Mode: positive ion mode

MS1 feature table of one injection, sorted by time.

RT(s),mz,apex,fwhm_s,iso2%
196,960.197,9.2e1,4,45
196,376.993,8.6e1,2,-
196,377.988,8.5e1,9,-
196,1596.200,7.4e1,3,-
196,1541.283,7.1e1,3,-
196,1034.167,6.9e1,4,-
196,373.992,5.8e1,9,-
196,136.113,2.1e2,4,-
196,255.112,2.0e2,4,-
196,827.326,1.6e2,3,-
196,1456.326,1.5e2,3,82
196,1480.366,1.4e2,4,-
196,695.240,1.4e2,5,-
196,396.153,1.3e2,5,-
196,533.173,1.2e2,3,-
196,1036.164,1.2e2,4,69
196,800.134,1.1e2,4,-
196,1533.275,1.1e2,3,-
196,1048.153,1.0e2,5,-
196,1482.362,1.0e2,3,-
196,436.151,9.9e1,6,-
196,1035.170,9.8e1,4,-
196,1535.283,9.2e1,3,-
196,556.127,8.5e1,6,-
196,415.465,6.9e1,4,-
196,1400.402,6.1e1,4,-
196,615.283,5.9e1,4,-
196,929.254,5.1e1,3,-
196,573.164,4.8e1,7,-
196,773.141,4.7e1,4,-
196,874.094,4.5e1,2,-
197,414.653,1.2e2,4,-
197,414.760,1.1e2,2,-
197,256.109,5.8e1,5,-
197,1483.343,5.1e1,2,-
197,383.140,2.2e2,5,-
197,1491.235,1.1e2,4,102
197,202.546,9.1e1,4,-
197,253.462,7.7e1,3,-
197,561.135,7.5e1,5,-
197,894.227,7.4e1,4,-
197,503.195,5.7e1,3,-
197,656.170,5.4e1,3,-
198,209.060,1.1e2,4,-
198,1411.276,1.0e2,4,-
198,1413.273,9.5e1,4,-
198,170.102,8.5e1,4,-
198,943.192,6.1e1,3,-
198,449.075,5.1e1,4,-
198,259.127,2.3e2,5,-
198,514.084,1.2e2,4,-
198,190.053,1.0e2,2,-
198,352.088,9.0e1,6,-
198,202.473,7.6e1,5,-
198,415.627,7.6e1,3,-
198,336.121,6.9e1,3,-
198,516.092,6.9e1,5,-
198,1366.216,5.4e1,3,-
198,1368.217,4.7e1,4,-
199,208.065,2.2e2,4,-
199,918.155,1.3e2,5,79
199,676.136,9.9e1,4,-
199,817.175,7.7e1,3,-
199,239.052,8.5e1,5,-
199,367.100,6.6e1,6,-
199,873.108,6.5e1,6,-
199,378.991,5.3e1,6,-
200,379.994,9.5e1,4,-
200,469.041,7.4e1,3,-
200,260.131,4.8e1,4,-
200,714.095,6.6e1,7,-
200,376.991,6.2e1,4,-
200,381.990,5.6e1,6,-
200,468.075,5.0e1,3,-
200,304.006,4.5e1,3,-
201,554.041,1.3e2,9,-
201,712.099,1.3e2,7,-
201,805.081,9.0e1,3,-
201,422.027,8.8e1,4,-
201,546.030,6.1e1,4,-
201,351.100,5.0e1,6,-
201,589.045,4.8e1,6,-
201,667.046,6.5e1,4,-
201,851.137,5.1e1,3,-
202,924.194,7.5e1,3,-
202,508.988,7.3e1,8,-
202,235.988,5.9e1,2,-
202,225.075,5.5e1,2,-
202,753.162,5.2e1,3,-
202,297.085,4.7e1,23,-
202,891.123,4.5e1,2,-
202,193.087,1.2e2,2,-
202,499.141,1.1e2,3,-
202,161.063,6.6e1,4,-
204,141.959,8.9e1,3,-
204,773.214,6.4e1,3,-
205,101.967,7.9e1,19,-
206,310.148,7.1e1,4,-
207,367.172,4.7e1,2,-
207,139.991,6.6e1,6,-
